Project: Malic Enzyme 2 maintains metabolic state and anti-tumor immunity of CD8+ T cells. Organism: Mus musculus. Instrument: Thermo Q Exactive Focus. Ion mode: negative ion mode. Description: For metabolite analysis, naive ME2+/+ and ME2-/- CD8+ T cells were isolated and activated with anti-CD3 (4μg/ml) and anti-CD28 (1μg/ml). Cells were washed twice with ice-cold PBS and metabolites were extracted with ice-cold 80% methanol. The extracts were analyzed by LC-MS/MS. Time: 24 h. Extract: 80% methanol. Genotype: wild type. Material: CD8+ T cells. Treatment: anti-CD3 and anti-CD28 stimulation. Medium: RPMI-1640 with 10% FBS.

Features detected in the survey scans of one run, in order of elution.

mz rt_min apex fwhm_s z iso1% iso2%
345.030 13.44 1.4e5 23 - - -
344.024 13.44 1.4e5 37 - - -
114.936 13.46 1.5e6 14 - - -
116.935 13.46 8.0e5 63 - - -
170.044 13.46 3.5e5 10 - - -
246.030 13.46 2.2e5 10 - - -
301.066 13.46 1.8e5 23 - - -
118.051 13.49 6.8e5 12 - - -
215.029 13.49 2.4e5 14 - - -
288.041 13.49 1.5e5 13 - - -
323.048 13.49 1.3e5 21 - - -
106.041 13.51 1.7e6 8 - - -
83.025 13.51 8.7e5 76 - - -
212.054 13.51 4.6e5 18 - - -
244.014 13.51 4.4e5 40 - - -
337.064 13.51 2.0e5 33 - - -
119.017 13.53 1.8e6 5 - - -
128.036 13.53 1.1e6 26 - - -
236.016 13.53 2.5e5 40 - - -
315.082 13.53 2.0e5 32 - - -
188.057 13.53 1.8e5 7 - - -
497.095 13.53 1.8e5 28 - - -
228.049 13.53 1.8e5 37 - - -
288.066 13.53 1.5e5 26 - - -
283.092 13.53 1.5e5 9 - - -
176.984 13.55 4.1e5 19 - - -
216.996 13.55 1.4e5 27 - - -
202.004 13.55 1.4e5 41 - - -
145.062 13.59 1.1e6 12 - - -
154.012 13.59 1.7e5 27 - - -
308.099 13.59 1.3e5 9 - - -
118.051 13.62 2.1e6 12 1 5 -
200.054 13.62 2.0e5 12 - - -
203.029 13.62 1.9e5 12 - - -
73.030 13.64 1.2e6 10 - - -
121.030 13.64 9.0e5 17 - - -
203.023 13.64 6.6e5 17 - - -
99.009 13.64 2.1e5 7 - - -
217.010 13.64 1.6e5 23 - - -
146.083 13.64 1.4e5 5 - - -
74.025 13.66 1.4e6 10 - - -
115.040 13.66 6.7e5 125 - - -
256.996 13.70 3.8e5 68 - - -
174.041 13.70 2.6e5 8 - - -
252.970 13.70 2.5e5 58 - - -
378.135 13.70 2.1e5 8 - - -
338.999 13.70 1.5e5 25 - - -
114.936 13.73 1.5e6 23 - - -
132.982 13.73 6.3e5 26 - - -
202.027 13.73 6.1e5 55 - - -
147.030 13.73 5.1e5 8 - - -
138.020 13.73 3.7e5 55 - - -
322.968 13.73 2.1e5 20 - - -
90.971 13.73 2.0e5 27 - - -
159.015 13.73 1.9e5 34 - - -
279.922 13.73 1.9e5 14 - - -
324.051 13.73 1.8e5 6 - - -
240.965 13.73 1.6e5 86 - - -
127.001 13.75 8.9e5 36 - - -
374.993 13.75 2.0e5 29 - - -
328.880 13.75 1.6e5 18 - - -
164.039 13.75 1.4e5 12 - - -
210.960 13.75 1.3e5 42 - - -
104.035 13.77 3.0e5 11 - - -
165.020 13.77 2.4e5 42 - - -
784.151 13.77 2.4e5 5 - - -
166.984 13.77 1.7e5 125 - - -
221.031 13.77 1.5e5 90 - - -
131.046 13.82 8.5e5 7 - - -
232.014 13.82 8.4e5 8 1 8 -
103.004 13.82 6.8e5 15 - - -
156.028 13.82 5.5e5 8 - - -
190.004 13.82 3.7e5 8 - - -
216.037 13.82 3.0e5 8 - - -
382.076 13.82 1.6e5 7 - - -
306.057 13.82 1.5e5 12 - - -
119.017 13.84 1.8e6 21 - - -
664.119 13.84 4.7e5 7 - - -
75.028 13.84 1.5e5 10 - - -
132.982 13.87 6.1e5 9 - - -
230.040 13.87 4.2e5 11 - - -
249.047 13.87 3.2e5 11 - - -
176.984 13.87 3.0e5 7 - - -
102.056 13.89 1.5e6 4 - - -
116.935 13.89 6.6e5 39 - - -
167.044 13.89 5.7e5 16 - - -
313.114 13.89 5.1e5 5 - - -
243.030 13.89 3.9e5 11 - - -
341.110 13.89 3.3e5 12 - - -
286.051 13.89 2.7e5 16 - - -
241.996 13.89 1.4e5 9 - - -
325.034 13.89 1.3e5 10 - - -
202.988 13.91 2.0e6 69 - - -
359.046 13.91 1.6e6 5 1 10 -
115.004 13.91 1.1e6 5 - - -
227.065 13.91 9.0e5 13 - - -
231.024 13.91 7.7e5 6 - - -
336.079 13.91 6.9e5 5 - - -
250.031 13.91 6.5e5 10 - - -
522.064 13.91 5.3e5 5 - - -
303.052 13.91 4.9e5 10 1 23 -
326.043 13.91 2.9e5 17 - - -
288.121 13.91 2.6e5 6 - - -
204.005 13.91 2.4e5 5 - - -
195.051 13.91 2.0e5 14 - - -
208.021 13.91 1.9e5 6 - - -
352.045 13.91 1.9e5 6 - - -
284.007 13.91 1.8e5 8 - - -
253.006 13.91 1.7e5 5 - - -
353.029 13.93 1.8e6 5 - - -
314.098 13.93 1.5e6 6 - - -
127.051 13.93 1.5e6 9 - - -
497.094 13.93 1.1e6 6 - - -
115.040 13.93 9.9e5 69 - - -
228.049 13.93 9.3e5 6 - - -
228.037 13.93 8.6e5 6 - - -
519.076 13.93 5.4e5 5 - - -
375.020 13.93 4.7e5 6 - - -
331.072 13.93 4.1e5 14 1 25 -
129.020 13.93 3.9e5 6 - - -
475.113 13.93 3.8e5 5 - - -
202.004 13.93 3.3e5 9 - - -
326.018 13.93 3.2e5 6 - - -
260.071 13.93 2.6e5 18 - - -
109.041 13.93 2.1e5 11 - - -
343.070 13.93 2.0e5 11 - - -
100.041 13.93 1.9e5 7 - - -
185.119 13.93 1.7e5 39 - - -
267.073 13.93 1.4e5 5 - - -
331.055 13.95 1.6e6 5 - - -
491.078 13.95 9.1e5 5 - - -
353.038 13.95 8.9e5 5 - - -
635.143 13.95 7.6e5 5 - - -
513.059 13.95 5.3e5 6 - - -
147.043 13.95 4.8e5 6 - - -
386.034 13.95 4.2e5 6 - - -
98.025 13.95 4.2e5 7 - - -
613.161 13.95 3.7e5 5 - - -
369.003 13.95 3.5e5 5 - - -
76.520 13.95 2.5e5 5 - - -
123.902 13.95 2.1e5 14 - - -
143.046 13.95 1.8e5 7 - - -
226.084 13.95 1.7e5 16 - - -
281.922 13.95 1.6e5 32 - - -
179.047 13.95 1.6e5 7 - - -
270.252 13.95 1.5e5 23 - - -
223.029 13.95 1.5e5 14 - - -
475.101 13.95 1.3e5 5 - - -
113.036 13.97 1.2e6 5 - - -
71.014 13.97 1.1e6 14 - - -
288.066 13.97 1.0e6 6 - - -
307.075 13.97 8.6e5 7 - - -
403.556 13.97 7.4e5 8 - - -
513.069 13.97 7.2e5 6 - - -
404.045 13.97 6.8e5 7 1 21 -
281.249 13.97 6.3e5 322 - - -
254.079 13.97 5.2e5 6 - - -
72.993 13.97 4.8e5 18 - - -
535.051 13.97 3.9e5 5 - - -
330.071 13.97 3.3e5 6 - - -
300.082 13.97 3.2e5 7 - - -
217.007 13.97 3.1e5 9 - - -
390.994 13.97 3.1e5 5 - - -
352.054 13.97 2.7e5 5 - - -
324.094 13.97 2.7e5 10 - - -
228.099 13.97 2.5e5 6 - - -
301.066 13.97 2.2e5 10 - - -
210.089 13.97 2.1e5 6 - - -
316.047 13.97 1.4e5 11 - - -
184.002 13.99 1.9e6 6 - - -
119.017 13.99 1.5e6 9 - - -
266.005 13.99 6.2e5 6 - - -
281.979 13.99 5.8e5 5 - - -
130.088 13.99 5.0e5 119 - - -
213.050 13.99 3.6e5 14 - - -
338.038 13.99 2.6e5 4 - - -
219.008 13.99 2.6e5 77 - - -
289.036 13.99 2.6e5 9 - - -
95.025 13.99 2.1e5 21 - - -
186.039 13.99 1.9e5 8 - - -
242.221 13.99 1.9e5 17 - - -
442.001 13.99 1.7e5 5 - - -
341.992 13.99 1.4e5 6 - - -
229.015 13.99 1.4e5 17 - - -
189.008 13.99 1.3e5 27 - - -
75.009 14.01 6.7e5 51 - - -
381.989 14.01 6.3e5 7 - - -
366.015 14.01 5.8e5 6 - - -
183.018 14.01 3.0e5 7 - - -
243.039 14.01 3.0e5 8 - - -
229.024 14.01 2.8e5 18 - - -
316.056 14.01 2.4e5 5 - - -
317.040 14.01 1.8e5 5 - - -
251.005 14.01 1.7e5 8 - - -
383.987 14.01 1.7e5 5 - - -
113.036 14.03 1.4e6 7 - - -
354.012 14.03 1.7e5 8 - - -
515.027 14.03 1.6e5 7 - - -
262.025 14.03 1.5e5 13 - - -
169.002 14.03 1.5e5 12 - - -
229.999 14.05 1.2e6 10 1 9 -
303.024 14.05 9.9e5 7 - - -
114.020 14.05 7.5e5 12 - - -
171.103 14.05 7.5e5 95 - - -
203.023 14.05 6.2e5 33 - - -
154.012 14.05 4.0e5 8 - - -
287.050 14.05 3.7e5 6 - - -
214.021 14.05 2.9e5 10 - - -
339.996 14.05 2.5e5 6 - - -
237.974 14.05 2.4e5 10 - - -
72.009 14.05 2.3e5 11 - - -
214.034 14.05 2.3e5 10 - - -
325.006 14.05 2.1e5 6 - - -
202.013 14.05 1.8e5 11 - - -
187.988 14.05 1.8e5 8 - - -
209.979 14.05 1.4e5 6 - - -
285.965 14.05 1.3e5 11 - - -
133.034 14.08 1.7e6 7 1 17 -
169.986 14.08 1.6e6 13 1 5 12
251.990 14.08 1.6e6 10 1 8 8
378.936 14.08 8.2e5 8 - - -
340.980 14.08 5.6e5 8 - - -
362.962 14.08 4.8e5 7 - - -
327.976 14.08 4.0e5 10 - - -
307.899 14.08 3.3e5 11 - - -
132.027 14.08 3.0e5 10 - - -
225.953 14.08 2.7e5 10 - - -
264.946 14.08 2.3e5 69 - - -
291.925 14.08 2.2e5 8 - - -
307.956 14.08 2.0e5 8 - - -
230.008 14.08 2.0e5 13 - - -
218.999 14.08 1.9e5 59 - - -
563.125 14.08 1.8e5 7 - - -
380.934 14.08 1.5e5 7 - - -
132.009 14.08 1.4e5 10 - - -
217.010 14.08 1.4e5 26 - - -
268.947 14.08 1.3e5 25 - - -
389.902 14.08 1.3e5 10 - - -
302.101 14.10 1.1e6 6 - - -
253.948 14.10 5.8e5 14 - - -
171.007 14.10 5.5e5 6 - - -
414.094 14.10 4.1e5 7 - - -
323.930 14.10 3.2e5 14 - - -
427.090 14.10 2.7e5 6 - - -
349.967 14.10 2.2e5 10 - - -
421.907 14.10 2.1e5 14 - - -
103.040 14.10 1.8e5 40 - - -
303.930 14.10 1.5e5 10 - - -
341.887 14.10 1.4e5 10 - - -
425.953 14.10 1.3e5 7 - - -
365.941 14.13 5.5e5 15 - - -
173.009 14.13 3.9e5 8 - - -
129.019 14.13 2.9e5 11 - - -
78.959 14.13 2.3e5 7 - - -
85.030 14.13 2.1e5 7 - - -
405.876 14.13 1.8e5 13 - - -
512.072 14.13 1.4e5 6 - - -
161.945 14.13 1.3e5 14 - - -
157.087 14.15 3.0e5 34 - - -
266.980 14.15 1.7e5 15 - - -
342.017 14.15 1.5e5 15 - - -
220.996 14.17 5.2e5 80 - - -
312.026 14.17 4.9e5 6 - - -
343.070 14.17 3.1e5 7 - - -
397.000 14.17 2.1e5 6 - - -
681.987 14.20 5.4e5 6 - - -
457.021 14.20 4.6e5 7 - - -
353.078 14.20 3.0e5 7 - - -
111.020 14.20 2.7e5 14 - - -
320.056 14.20 2.6e5 13 - - -
348.001 14.20 2.3e5 8 - - -
463.918 14.20 1.6e5 18 - - -
358.012 14.20 1.6e5 12 - - -
131.046 14.22 1.2e6 6 - - -
121.030 14.22 1.1e6 64 - - -
203.991 14.22 1.4e5 51 - - -
174.089 14.22 1.3e5 7 - - -
346.056 14.24 7.4e5 8 - - -
276.848 14.24 4.4e5 14 - - -
452.893 14.24 2.2e5 16 - - -
412.949 14.24 1.3e5 18 - - -
98.956 14.27 8.9e5 6 - - -
238.892 14.27 7.8e5 16 - - -
216.919 14.27 3.9e5 8 - - -
484.814 14.27 2.8e5 6 - - -
234.892 14.27 2.4e5 6 - - -
292.906 14.27 2.3e5 6 - - -
430.846 14.27 2.0e5 6 - - -
282.886 14.27 1.5e5 12 - - -
254.950 14.27 1.5e5 12 - - -
353.211 14.27 1.4e5 18 - - -
566.124 14.27 1.4e5 7 - - -
194.937 14.29 8.0e5 6 - - -
428.848 14.29 7.8e5 7 - - -
412.958 14.29 7.6e5 15 1 11 11
332.869 14.29 6.1e5 6 - - -
288.860 14.29 5.2e5 7 - - -
314.897 14.29 4.5e5 6 - - -
386.837 14.29 4.5e5 6 - - -
316.855 14.29 4.1e5 6 - - -
171.007 14.29 3.4e5 10 - - -
370.806 14.29 3.1e5 6 - - -
510.935 14.29 3.0e5 14 - - -
128.960 14.29 2.9e5 15 - - -
134.916 14.29 2.8e5 7 - - -
526.825 14.29 2.6e5 6 - - -
468.783 14.29 2.2e5 6 - - -
340.928 14.29 1.6e5 11 - - -
532.926 14.29 1.4e5 11 - - -
630.769 14.29 1.4e5 11 - - -
450.923 14.31 2.0e6 10 1 11 29
158.970 14.31 1.7e6 14 - - -
490.858 14.31 1.6e6 11 1 17 34
114.980 14.31 1.4e6 14 - - -
506.889 14.31 1.3e6 8 1 11 35
314.981 14.31 1.1e6 18 1 10 8
338.930 14.31 7.7e5 10 - - -
238.994 14.31 6.7e5 16 - - -
336.971 14.31 6.4e5 15 - - -
686.812 14.31 6.1e5 8 - - -
546.825 14.31 6.0e5 11 - - -
394.896 14.31 5.3e5 11 - - -
548.900 14.31 5.2e5 10 - - -
530.793 14.31 4.8e5 12 - - -
392.938 14.31 4.8e5 15 - - -
240.953 14.31 4.5e5 12 - - -
436.907 14.31 4.4e5 10 - - -
212.958 14.31 4.1e5 13 - - -
272.970 14.31 4.0e5 19 - - -
296.919 14.31 4.0e5 12 - - -
476.842 14.31 3.8e5 12 - - -
434.949 14.31 3.7e5 12 - - -
574.819 14.31 3.6e5 12 - - -
604.867 14.31 3.4e5 8 - - -
354.916 14.31 3.1e5 20 - - -
628.771 14.31 3.1e5 10 - - -
492.873 14.31 3.1e5 12 - - -
221.031 14.31 3.0e5 14 - - -
179.038 14.31 2.9e5 25 - - -
672.796 14.31 2.7e5 7 - - -
137.996 14.31 2.7e5 18 - - -
646.877 14.31 2.6e5 8 - - -
299.002 14.31 2.6e5 18 - - -
468.924 14.31 2.4e5 14 - - -
434.814 14.31 2.0e5 15 - - -
742.779 14.31 1.9e5 7 - - -
784.789 14.31 1.9e5 11 - - -
576.818 14.31 1.9e5 10 - - -
452.902 14.31 1.9e5 11 - - -
486.890 14.31 1.9e5 11 - - -
550.870 14.31 1.8e5 15 - - -
132.947 14.31 1.8e5 18 - - -
726.747 14.31 1.8e5 11 - - -
492.838 14.31 1.8e5 10 - - -
550.898 14.31 1.7e5 10 - - -
478.840 14.31 1.6e5 8 - - -
646.800 14.31 1.6e5 8 - - -
606.864 14.31 1.6e5 7 - - -
396.894 14.31 1.4e5 12 - - -
396.981 14.31 1.3e5 18 - - -
300.965 14.31 1.3e5 14 - - -
688.792 14.31 1.3e5 8 - - -
586.759 14.31 1.3e5 15 - - -
588.835 14.33 1.3e6 10 1 11 42
350.870 14.33 1.2e6 13 - - -
252.893 14.33 1.0e6 16 - - -
448.847 14.33 8.0e5 12 1 9 42
378.865 14.33 7.4e5 12 - - -
370.947 14.33 5.2e5 15 - - -
280.888 14.33 4.7e5 16 - - -
572.861 14.33 4.1e5 12 - - -
216.995 14.33 4.1e5 20 - - -
644.802 14.33 4.0e5 10 - - -
328.891 14.33 4.0e5 18 - - -
388.912 14.33 3.3e5 15 - - -
548.822 14.33 3.2e5 10 - - -
490.915 14.33 3.1e5 12 - - -
688.810 14.33 2.9e5 8 - - -
670.838 14.33 2.5e5 7 - - -
434.832 14.33 2.2e5 12 - - -
144.955 14.33 2.1e5 16 - - -
336.854 14.33 2.1e5 12 - - -
532.792 14.33 2.0e5 12 - - -
380.863 14.33 1.9e5 14 - - -
488.783 14.33 1.8e5 16 - - -
426.868 14.33 1.8e5 16 - - -
418.800 14.33 1.4e5 15 - - -
160.968 14.33 1.4e5 15 - - -
508.860 14.33 1.4e5 15 - - -
566.901 14.33 1.3e5 11 - - -
354.925 14.33 1.3e5 12 - - -
532.809 14.33 1.2e5 12 - - -
603.005 14.36 1.8e6 7 - - -
376.907 14.36 8.3e5 16 - - -
334.839 14.36 7.2e5 16 - - -
432.816 14.36 5.3e5 15 - - -
640.961 14.36 4.4e5 5 - - -
474.884 14.36 4.2e5 15 - - -
292.828 14.36 2.7e5 12 - - -
336.837 14.36 2.5e5 18 - - -
